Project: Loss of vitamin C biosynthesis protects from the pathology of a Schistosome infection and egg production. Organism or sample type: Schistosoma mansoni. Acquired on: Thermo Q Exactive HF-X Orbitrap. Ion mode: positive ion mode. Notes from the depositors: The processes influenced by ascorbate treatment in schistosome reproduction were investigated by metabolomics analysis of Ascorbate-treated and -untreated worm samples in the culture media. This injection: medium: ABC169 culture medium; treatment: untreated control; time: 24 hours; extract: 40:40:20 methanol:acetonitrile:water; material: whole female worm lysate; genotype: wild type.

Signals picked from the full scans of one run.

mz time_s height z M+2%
496.339 166 2.4e8 1 2
524.370 166 2.0e8 1 3
522.354 166 4.8e7 1 -
202.180 166 2.0e7 1 -
548.369 166 8.4e6 1 -
520.338 166 7.9e6 1 -
544.338 166 7.6e6 1 -
480.343 166 6.9e6 1 -
510.354 166 5.7e6 1 -
508.374 166 5.6e6 1 -
546.352 166 5.4e6 1 -
552.401 166 4.6e6 1 -
343.295 166 4.4e6 1 -
326.377 166 3.8e6 1 -
510.389 166 3.3e6 1 -
184.073 166 3.1e6 - -
494.322 166 3.1e6 1 -
1019.700 166 2.9e6 1 -
335.105 166 2.9e6 1 -
118.086 167 5.3e8 - -
438.296 167 2.7e7 1 -
482.323 167 2.4e7 1 4
482.358 167 9.3e6 1 5
466.327 167 9.0e6 1 -
464.312 167 8.1e6 - -
508.338 167 5.2e6 - -
518.320 167 3.2e6 1 -
454.291 167 3.2e6 - -
240.231 167 3.1e6 - -
118.086 169 5.1e8 1 -
166.086 169 1.5e7 1 -
235.119 170 1.0e8 1 1
118.086 173 5.3e8 1 -
251.149 175 3.5e6 - -
166.086 176 1.0e7 - -
118.086 181 5.9e8 1 -
212.095 181 2.5e7 1 2
79.989 184 4.0e6 - -
132.101 184 3.4e6 - -
118.086 185 5.6e8 - -
83.060 185 3.4e6 - -
332.330 189 7.2e6 1 -
119.089 190 3.4e7 1 -
118.083 190 3.5e6 - -
118.086 194 6.1e8 1 -
186.221 195 5.7e7 1 -
272.294 195 4.0e6 1 -
118.086 197 5.7e8 1 -
355.062 198 2.9e6 1 -
235.165 199 2.5e7 - -
304.299 199 1.6e7 1 -
284.330 199 7.8e6 - -
583.322 199 6.7e6 1 -
601.332 199 3.2e6 1 -
74.096 201 3.2e6 - -
119.090 203 1.7e7 - -
244.263 203 6.1e6 1 -
341.304 203 4.9e6 - -
118.086 207 4.9e8 - -
83.060 208 1.1e7 1 -
118.086 210 3.1e8 1 -
118.086 215 3.5e8 1 -
83.060 215 6.0e6 - -
166.086 216 5.4e6 - -
118.086 217 3.1e8 1 -
118.086 223 3.2e8 1 -
156.042 223 6.9e6 - -
202.180 224 1.1e8 1 -
83.060 224 6.9e6 - -
102.091 224 2.9e6 - -
118.086 225 4.8e8 1 -
118.086 231 4.1e8 1 -
86.096 233 3.1e6 1 -
150.112 238 2.9e7 1 -
132.101 238 3.3e6 - -
118.110 238 3.1e6 - -
118.110 241 4.1e6 - -
118.063 241 3.5e6 - -
118.086 243 7.5e8 1 -
83.060 243 1.4e7 1 -
206.117 243 1.0e7 1 -
134.117 243 6.4e6 - -
118.086 246 3.2e8 1 -
268.103 249 4.1e6 1 -
118.110 249 2.8e6 - -
118.110 253 3.0e6 - -
134.117 254 6.6e6 - -
118.086 255 6.9e8 - -
118.086 257 3.5e8 - -
118.086 260 8.0e8 - -
114.066 260 2.1e7 1 -
118.088 264 1.4e7 - -
118.110 264 5.1e6 - -
118.088 266 1.1e7 - -
118.086 269 8.4e8 1 -
119.089 269 4.6e7 - -
140.068 269 3.6e7 - -
118.086 271 8.6e8 1 -
156.042 271 2.4e7 - -
119.089 279 4.6e7 - -
83.060 279 6.4e6 - -
118.062 279 5.9e6 - -
137.045 280 5.2e6 1 -
118.086 282 1.0e9 - -
74.096 284 4.4e6 1 -
118.086 287 1.1e9 1 -
140.068 287 5.6e7 - -
118.078 290 3.3e6 - -
140.068 293 7.2e7 - -
118.086 295 1.4e9 1 5
257.147 295 4.8e7 1 -
132.102 296 3.6e7 - -
118.086 298 1.5e9 - -
176.139 298 9.4e6 - -
166.086 301 1.6e8 1 -
118.109 301 9.2e6 - -
120.081 302 5.7e7 1 -
120.081 303 9.0e7 1 -
118.062 303 1.3e7 - -
103.054 303 5.6e6 - -
118.079 303 4.2e6 - -
119.089 305 5.9e7 - -
118.086 307 2.1e9 1 -
176.139 307 7.4e6 - -
235.171 307 4.2e6 - -
119.083 307 3.6e6 - -
86.096 311 4.2e7 - -
132.102 312 1.8e8 1 -
119.089 314 1.3e8 - -
118.084 314 2.1e7 - -
273.120 314 1.2e7 1 7
118.081 314 6.4e6 - -
118.093 314 4.5e6 - -
140.068 315 9.6e7 1 -
156.042 315 6.8e7 - -
118.109 315 1.7e7 - -
118.082 315 8.2e6 - -
118.078 315 7.0e6 - -
132.104 319 2.9e6 - -
118.086 320 3.3e9 1 -
352.243 321 4.6e6 - -
132.102 322 2.3e8 - -
118.086 323 3.9e9 1 -
119.089 323 2.1e8 1 -
235.165 325 5.0e8 1 -
118.086 326 4.6e9 1 -
119.089 326 2.5e8 1 -
117.749 326 3.2e6 - -
118.086 328 4.0e9 1 -
118.086 329 2.2e9 1 -
86.096 332 4.2e7 - -
240.109 334 4.2e7 - -
150.058 334 3.9e7 - -
353.115 334 6.1e6 - -
118.086 335 7.9e8 - -
133.031 336 5.6e6 - -
239.106 337 2.7e9 1 4
118.086 337 9.1e8 - -
261.087 337 4.0e7 1 3
83.060 337 9.0e6 - -
356.184 337 3.3e6 - -
297.158 340 6.5e6 1 8
277.061 341 2.2e7 1 4
499.185 341 1.2e7 1 -
737.283 341 4.9e6 1 -
241.109 343 9.5e6 1 -
477.204 345 3.5e8 1 5
239.111 345 4.5e7 - -
239.113 345 2.5e7 - -
239.038 345 1.1e7 1 -
239.175 345 1.0e7 1 -
239.115 345 9.7e6 - -
715.301 345 9.4e6 1 14
239.117 345 7.2e6 - -
242.104 345 6.5e6 - -
131.117 345 3.1e6 - -
72.081 347 7.1e6 - -
240.103 347 5.0e6 - -
205.097 348 1.3e7 1 4
139.050 348 7.9e6 - -
116.070 349 7.1e7 - -
188.070 349 1.4e7 1 -
117.074 351 1.5e7 - -
112.050 351 6.0e6 - -
70.065 352 1.4e7 - -
116.071 353 4.9e8 1 -
150.058 353 1.1e7 - -
354.169 354 3.7e7 1 2
152.056 354 7.3e6 1 -
212.095 355 8.6e7 1 2
258.109 355 8.9e6 1 -
116.047 355 5.5e6 - -
327.157 355 3.0e6 - -
116.093 356 5.1e6 - -
118.086 358 6.7e8 1 -
235.165 358 3.8e7 - -
477.203 358 2.9e6 - -
118.086 360 1.9e8 - -
116.071 361 9.7e8 - -
70.065 361 7.5e7 - -
70.065 362 9.9e7 - -
117.067 362 3.1e6 - -
116.070 363 1.9e9 1 -
118.086 363 2.1e8 - -
83.060 364 9.2e6 - -
116.071 365 1.9e9 1 -
116.070 366 1.2e9 1 -
70.065 366 3.6e7 - -
353.115 366 4.8e6 1 -
116.071 368 2.0e9 1 -
70.065 368 8.9e7 - -
116.071 369 1.1e9 1 -
72.081 369 1.7e7 1 -
118.086 371 1.9e8 - -
70.065 371 1.0e8 1 -
116.070 372 2.5e9 - -
72.081 372 1.6e7 1 -
118.086 373 1.8e8 - -
70.065 373 1.3e8 1 -
117.067 373 3.8e6 - -
116.094 374 1.5e7 1 17
130.159 377 2.2e8 - -
72.081 377 3.4e6 - -
116.070 379 2.3e9 1 -
70.065 379 1.2e8 1 -
298.153 379 1.1e7 1 5
130.161 379 3.4e6 - -
70.065 381 8.4e7 - -
130.159 382 2.2e8 1 -
354.168 382 3.8e7 1 3
116.047 382 9.4e6 - -
116.068 383 3.9e6 - -
116.093 383 2.9e6 - -
239.106 386 4.5e8 1 3
146.117 386 1.3e8 1 -
118.122 386 5.1e7 - -
87.044 386 1.3e7 - -
477.203 387 1.0e7 1 8
499.184 387 7.5e6 1 10
297.158 388 5.9e6 - -
158.153 388 3.0e6 - -
118.122 389 4.6e8 1 -
116.071 389 3.5e8 - -
119.126 389 2.8e7 - -
100.112 389 1.4e7 - -
239.111 389 4.2e6 - -
90.091 389 2.8e6 - -
261.087 390 2.6e7 - -
200.164 390 7.0e6 1 -
118.123 391 1.5e8 1 -
158.154 391 1.6e7 1 -
116.071 393 1.8e8 - -
277.061 393 5.2e7 1 3
178.134 395 2.6e7 1 -
162.112 397 6.5e7 1 -
182.081 397 4.1e7 - -
181.028 397 9.8e6 1 -
165.051 397 8.1e6 - -
116.071 399 1.3e8 - -
118.086 399 5.7e7 - -
74.096 399 1.7e7 1 -
74.096 400 1.5e7 1 -
104.107 400 1.1e7 - -
139.050 402 6.3e6 1 -
182.081 403 8.1e7 1 -
118.086 403 5.3e7 - -
136.076 403 1.9e7 1 -
165.054 403 1.3e7 1 1
123.044 403 7.8e6 1 -
83.060 403 4.5e6 - -
91.054 403 4.1e6 1 -
119.049 403 3.3e6 1 -
116.071 404 9.3e7 1 1
139.050 404 1.5e7 1 -
104.107 406 2.4e8 1 -
83.060 407 4.3e6 - -
104.107 414 5.0e8 1 -
122.081 415 5.7e6 - -
104.107 416 6.1e8 - -
116.071 416 7.2e7 - -
116.070 419 6.7e7 - -
104.107 421 4.7e8 1 -
104.107 423 5.6e8 1 -
166.053 423 8.8e6 1 -
104.107 427 4.7e8 - -
104.107 428 5.4e8 1 -
132.076 428 2.2e7 - -
90.055 428 1.5e7 - -
104.107 432 5.5e8 1 -
90.055 432 1.1e8 - -
132.065 436 1.5e7 1 -
258.113 436 5.4e6 - -
120.065 437 4.1e7 - -
258.187 437 4.0e6 - -
296.066 439 6.4e7 1 -
336.086 439 9.0e6 1 3
132.077 440 1.3e8 - -
258.034 440 4.2e6 - -
90.055 441 3.5e8 - -
104.107 441 2.5e8 - -
184.073 441 9.0e6 1 -
553.166 441 6.6e6 1 -
125.000 441 3.0e6 - -
362.082 441 3.0e6 - -
258.110 443 1.3e9 1 1
116.070 443 3.3e7 - -
537.193 443 3.0e7 1 3
515.211 443 1.9e7 1 4
130.049 443 4.8e6 - -
526.196 443 3.2e6 2 -
120.065 444 1.0e8 1 -
102.055 444 1.0e7 - -
74.060 444 5.6e6 - -
90.055 445 4.6e8 1 -
280.092 445 1.3e8 1 1
258.114 445 1.3e7 - -
221.018 445 4.8e6 - -
258.118 446 1.0e7 - -
258.100 446 4.2e6 - -
258.189 446 2.8e6 - -
90.055 447 4.9e8 1 -
129.065 447 4.0e6 - -
130.050 448 7.3e7 - -
116.071 449 3.5e7 - -
146.092 449 8.3e6 - -
84.044 450 4.1e7 - -
147.076 452 2.2e8 - -
84.044 453 4.9e7 - -
90.055 454 1.8e8 - -
116.071 454 3.2e7 - -
146.092 454 1.2e7 - -
84.044 455 7.6e7 - -
104.107 456 4.7e7 - -
132.079 456 3.7e6 1 -
114.066 456 3.0e6 - -
116.070 457 2.6e7 - -
169.058 457 9.6e6 - -
147.076 458 5.7e8 1 -
132.077 458 5.0e8 1 -
90.055 458 1.1e8 - -
133.080 458 1.7e7 1 -
171.076 458 6.6e6 1 -
185.032 458 6.0e6 - -
101.071 458 4.7e6 - -
130.050 460 3.2e8 1 1
84.044 460 1.1e8 1 -
147.080 461 5.2e6 - -
132.080 461 3.6e6 - -
130.050 462 3.1e8 1 1
133.060 462 5.9e6 - -
132.080 462 3.3e6 - -
147.110 462 3.1e6 - -
147.079 463 4.1e6 - -
90.055 464 7.3e7 - -
104.107 464 2.3e7 - -
130.050 465 2.2e8 - -
168.044 466 2.2e8 1 2
148.060 466 1.4e7 - -
190.025 466 4.0e6 - -
152.048 466 3.9e6 - -
335.079 466 3.9e6 - -
90.055 469 6.1e7 - -
148.060 469 3.1e7 - -
104.070 469 5.0e6 - -
133.061 470 3.9e7 1 -
84.044 470 3.0e7 - -
664.114 470 2.4e7 1 4
123.055 470 1.5e7 1 -
76.039 470 5.6e6 - -
184.073 471 6.0e7 - -
116.071 471 2.6e7 - -
106.050 471 1.4e7 - -
152.049 471 7.9e6 - -
106.050 473 3.7e7 - -
148.060 474 9.2e7 - -
76.039 474 7.8e6 - -
122.081 474 3.7e6 - -
118.086 475 2.2e7 - -
156.076 475 1.0e7 - -
194.102 477 4.1e6 1 -
148.060 478 8.9e7 - -
176.091 478 3.0e6 1 -
216.063 479 3.7e7 1 -
106.050 480 6.6e7 1 -
83.060 480 6.9e6 1 -
130.050 481 2.9e7 - -
122.081 481 4.4e6 - -
251.069 482 7.1e6 1 3
176.103 485 2.4e7 1 -
184.073 486 1.6e8 1 -
159.076 486 1.3e7 1 -
262.050 486 5.8e6 - -
348.070 487 7.7e7 1 1
276.119 487 3.6e7 1 2
219.097 487 2.9e7 1 -
90.055 487 2.1e7 - -
136.061 487 3.3e6 1 -
148.060 488 8.1e7 - -
118.086 488 1.9e7 - -
245.113 490 9.0e6 1 -
